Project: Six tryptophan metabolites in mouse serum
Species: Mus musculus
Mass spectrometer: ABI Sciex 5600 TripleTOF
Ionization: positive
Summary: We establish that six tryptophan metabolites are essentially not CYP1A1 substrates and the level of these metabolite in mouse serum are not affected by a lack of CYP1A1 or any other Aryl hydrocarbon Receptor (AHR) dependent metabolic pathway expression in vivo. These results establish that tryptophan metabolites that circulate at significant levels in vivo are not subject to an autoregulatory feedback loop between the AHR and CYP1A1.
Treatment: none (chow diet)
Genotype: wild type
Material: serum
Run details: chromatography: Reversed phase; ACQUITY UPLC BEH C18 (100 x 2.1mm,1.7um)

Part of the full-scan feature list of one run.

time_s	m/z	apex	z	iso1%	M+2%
109	290.1339	3.2e3	1	17	-
111	613.1566	6.0e4	1	34	16
111	333.0855	2.9e4	1	16	-
111	666.0676	3.2e3	-	-	-
114	307.0826	9.8e4	2	31	-
114	635.1387	1.1e4	1	25	13
114	667.0735	3.7e3	1	39	30
114	308.5835	3.6e3	2	38	-
114	322.1067	3.4e3	-	-	-
117	407.9974	1.1e4	1	22	7
117	290.9786	4.4e3	1	20	32
119	484.1151	9.3e3	1	22	13
122	248.1486	3.8e3	1	16	-
132	388.1087	5.9e3	-	-	-
132	262.0133	3.0e3	-	-	-
135	322.1058	4.1e3	-	-	-
135	386.1116	4.1e3	-	-	-
137	559.1480	5.2e4	1	26	4
137	86.0957	3.4e4	1	7	-
137	291.0696	2.8e4	1	11	-
137	137.0451	2.4e4	1	7	-
137	269.0878	1.4e4	-	-	-
137	291.1033	8.4e3	-	-	-
137	284.0976	4.8e3	-	-	-
137	153.0651	4.6e3	-	-	-
137	574.1601	3.9e3	-	-	-
140	132.1011	9.0e4	1	8	1
143	160.0746	6.6e4	-	-	-
145	294.1538	5.0e4	1	15	3
145	641.1501	7.1e3	-	-	-
145	340.1577	3.8e3	-	-	-
145	469.1058	3.2e3	-	-	-
148	276.1432	2.8e4	1	13	-
148	316.1348	5.8e3	-	-	-
148	367.1484	4.6e3	-	-	-
150	262.1643	9.3e3	-	-	-
150	655.1662	5.9e3	1	38	19
156	359.1007	8.4e3	-	-	-
158	245.1487	4.9e3	1	14	-
166	250.0929	1.7e4	-	-	-
166	265.0788	4.0e3	-	-	-
171	247.1280	5.2e3	1	12	-
171	311.1229	3.7e3	-	-	-
179	166.0855	1.3e5	1	13	1
179	120.0799	1.0e5	1	14	1
179	103.0535	6.5e3	1	10	-
179	188.0674	5.5e3	1	9	-
179	131.0485	4.5e3	-	-	-
179	149.0591	4.1e3	-	-	-
192	328.1390	1.2e4	1	17	-
192	310.1282	6.2e3	-	-	-
192	168.0624	5.7e3	-	-	-
194	262.0855	1.4e4	-	-	-
194	87.0800	8.8e3	-	-	-
197	381.0780	3.2e3	-	-	-
202	225.0728	1.4e4	1	14	-
202	185.0799	4.1e3	-	-	-
207	217.1042	1.0e4	-	-	-
215	232.1537	9.6e4	1	22	-
223	367.1488	1.2e4	-	-	-
225	205.0956	1.0e5	-	-	-
225	189.0728	5.0e4	-	-	-
225	206.0993	2.7e4	-	-	-
225	146.0590	9.8e3	-	-	-
225	159.0906	9.2e3	-	-	-
225	227.0780	7.2e3	-	-	-
225	144.0796	6.0e3	-	-	-
225	118.0641	5.0e3	-	-	-
225	132.0794	4.3e3	-	-	-
225	170.0587	3.4e3	1	12	-
228	188.0688	1.4e5	-	-	-
238	54.0083	7.1e3	-	-	-
249	239.0879	8.4e3	1	11	-
249	371.0999	5.6e3	1	37	25
257	195.0799	9.7e3	-	-	-
259	261.1435	3.3e4	-	-	-
262	227.0879	7.0e4	1	10	-
262	169.0850	2.1e4	-	-	-
262	151.0744	1.3e4	-	-	-
262	123.0794	9.5e3	1	11	-
262	187.0954	6.3e3	-	-	-
264	195.0618	2.6e4	-	-	-
264	155.0696	5.6e3	-	-	-
264	137.0585	5.1e3	-	-	-
267	213.0725	1.2e4	-	-	-
267	173.0798	6.0e3	-	-	-
275	211.0930	3.5e3	-	-	-
275	365.0827	3.0e3	1	16	-
277	305.1562	1.1e4	-	-	-
277	213.0729	1.0e4	-	-	-
277	173.0802	4.6e3	-	-	-
280	246.1692	6.2e3	-	-	-
285	321.1648	4.3e3	-	-	-
293	275.1456	9.4e3	-	-	-
293	253.1037	6.7e3	-	-	-
298	246.1689	1.1e4	1	12	-
298	211.0931	6.4e3	-	-	-
301	217.1059	5.0e3	-	-	-
303	239.0881	3.6e3	-	-	-
308	245.1354	3.9e3	1	12	-
308	377.1441	3.4e3	-	-	-
311	209.0781	3.0e4	1	9	-
311	395.1672	6.9e3	-	-	-
311	169.0855	6.1e3	-	-	-
311	241.1043	4.1e3	-	-	-
311	151.0747	3.7e3	-	-	-
311	123.0795	3.3e3	-	-	-
319	227.0885	4.4e4	-	-	-
319	187.0958	2.5e4	1	11	-
321	319.1717	1.2e4	-	-	-
324	241.1039	5.1e3	-	-	-
326	321.1650	8.8e3	-	-	-
329	227.0880	1.9e4	-	-	-
329	187.0957	9.8e3	-	-	-
329	194.0802	5.5e3	-	-	-
332	283.1147	4.5e3	1	16	-
332	563.2295	3.4e3	2	63	-
334	209.0778	9.6e4	-	-	-
334	427.1023	1.9e4	-	-	-
334	123.0796	1.7e4	1	8	-
334	169.0854	1.2e4	-	-	-
334	141.0903	1.1e4	-	-	-
334	151.0745	7.2e3	-	-	-
334	95.0850	4.4e3	-	-	-
334	258.0177	2.9e3	-	-	-
337	271.1148	1.6e4	-	-	-
337	231.1224	1.3e4	-	-	-
339	289.1614	8.8e3	-	-	-
342	285.1302	6.9e4	1	14	2
342	227.1270	2.5e4	1	21	-
342	245.1378	1.3e4	-	-	-
342	316.0598	5.4e3	-	-	-
342	308.2068	5.2e3	-	-	-
345	821.3665	8.5e5	-	-	-
345	820.8645	4.2e5	-	-	-
345	547.5794	9.4e4	-	-	-
345	831.8563	6.0e4	-	-	-
345	822.8710	2.0e4	-	-	-
345	555.2395	1.4e4	-	-	-
345	847.3209	1.2e4	2	130	-
345	843.3482	7.6e3	-	-	-
347	153.0903	3.2e3	-	-	-
358	253.1037	7.0e3	-	-	-
358	213.1098	3.4e3	-	-	-
358	276.1793	2.9e3	-	-	-
363	241.1039	1.1e4	-	-	-
363	707.4079	3.8e3	1	49	11
365	197.0779	2.1e4	-	-	-
365	157.0852	1.1e4	-	-	-
368	333.1875	8.2e3	1	15	-
368	255.1194	7.4e3	-	-	-
368	373.1462	6.2e3	-	-	-
368	197.1167	3.3e3	-	-	-
370	407.2240	6.7e3	-	-	-
378	610.3547	3.2e3	1	34	13
381	241.1038	4.9e4	1	17	-
381	201.1113	3.4e4	1	10	-
383	260.1851	1.7e4	-	-	-
383	208.0958	5.8e3	-	-	-
389	255.1196	8.3e3	-	-	-
389	197.1162	7.0e3	-	-	-
391	377.2138	7.9e3	1	19	-
391	242.1075	4.0e3	-	-	-
404	241.1039	1.2e5	1	12	-
404	201.1115	1.8e4	-	-	-
404	219.1223	9.9e3	-	-	-
404	313.0599	5.9e3	-	-	-
414	299.1460	1.6e4	1	12	-
414	223.0935	1.4e4	1	22	-
414	421.2392	5.9e3	1	21	-
414	259.1535	5.3e3	-	-	-
414	183.1008	3.3e3	-	-	-
420	347.2029	4.4e3	1	21	-
427	441.1139	3.5e3	-	-	-
435	465.2646	4.3e3	1	22	-
446	171.1003	1.2e5	1	12	-
446	211.0929	1.1e5	-	-	-
446	430.1260	9.7e4	-	-	-
446	125.0949	6.2e4	-	-	-
446	153.0899	1.0e4	-	-	-
446	135.0800	6.5e3	-	-	-
446	391.2282	3.4e3	1	21	-
448	283.0486	7.5e3	-	-	-
448	284.0549	3.7e3	-	-	-
451	474.1525	6.6e3	1	40	-
451	157.0849	4.2e3	-	-	-
453	313.1603	9.0e4	-	-	-
453	311.1446	1.4e4	1	18	-
453	271.1524	7.8e3	-	-	-
453	195.0978	6.3e3	-	-	-
453	336.2362	4.7e3	-	-	-
453	509.2889	3.4e3	-	-	-
456	277.1011	5.2e3	-	-	-
456	237.1086	3.6e3	-	-	-
459	255.1189	1.7e5	1	11	2
459	215.1264	9.0e4	1	12	-
459	233.1371	3.5e4	-	-	-
459	518.1779	3.1e4	1	42	-
459	509.2294	2.4e4	-	-	-
459	503.2132	7.1e3	-	-	-
